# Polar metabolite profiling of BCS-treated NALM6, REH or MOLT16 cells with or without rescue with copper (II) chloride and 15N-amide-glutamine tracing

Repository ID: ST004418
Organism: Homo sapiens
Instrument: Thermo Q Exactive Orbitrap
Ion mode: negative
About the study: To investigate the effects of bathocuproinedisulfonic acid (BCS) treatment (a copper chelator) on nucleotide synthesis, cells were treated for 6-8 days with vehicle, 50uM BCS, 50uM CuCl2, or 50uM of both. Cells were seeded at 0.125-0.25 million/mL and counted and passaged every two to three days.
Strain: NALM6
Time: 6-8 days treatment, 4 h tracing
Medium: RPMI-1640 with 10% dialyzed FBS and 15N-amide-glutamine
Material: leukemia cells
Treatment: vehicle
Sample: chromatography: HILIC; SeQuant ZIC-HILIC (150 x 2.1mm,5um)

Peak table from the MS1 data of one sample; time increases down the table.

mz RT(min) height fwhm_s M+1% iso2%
364.991 10.31 6.0e5 3 - -
229.987 10.31 5.5e5 6 - -
208.047 10.31 5.5e5 21 - -
112.990 10.31 5.3e5 10 - -
391.969 10.31 5.2e5 4 - -
351.057 10.31 4.0e5 5 - -
245.972 10.31 3.5e5 3 - -
382.065 10.31 3.5e5 3 - -
172.027 10.31 3.5e5 21 - -
453.970 10.31 3.3e5 4 - -
338.074 10.31 3.2e5 3 - -
425.016 10.31 2.6e5 6 - -
86.987 10.31 2.5e5 6 - -
216.021 10.31 2.4e5 6 - -
305.065 10.31 2.4e5 4 - -
424.056 10.31 2.4e5 4 - -
435.960 10.31 2.4e5 3 - -
96.009 10.31 2.4e5 7 - -
380.052 10.31 2.2e5 4 - -
248.042 10.31 2.1e5 4 - -
183.008 10.31 2.1e5 7 - -
261.062 10.31 2.1e5 6 - -
332.063 10.31 2.0e5 4 - -
276.073 10.31 1.8e5 4 - -
568.129 10.31 1.8e5 4 - -
82.030 10.31 1.8e5 9 - -
392.052 10.31 1.7e5 4 - -
364.056 10.31 1.6e5 4 - -
162.042 10.31 1.5e5 6 - -
605.004 10.31 1.4e5 4 - -
392.097 10.31 1.4e5 4 - -
425.004 10.34 2.0e6 3 11 -
443.014 10.34 1.6e6 7 19 -
421.073 10.34 1.4e6 12 11 5
88.012 10.34 1.3e6 19 - -
617.031 10.34 1.1e6 6 21 -
599.021 10.34 6.8e5 7 34 -
279.940 10.34 6.6e5 3 - -
341.073 10.34 6.5e5 21 22 -
635.042 10.34 6.3e5 9 22 -
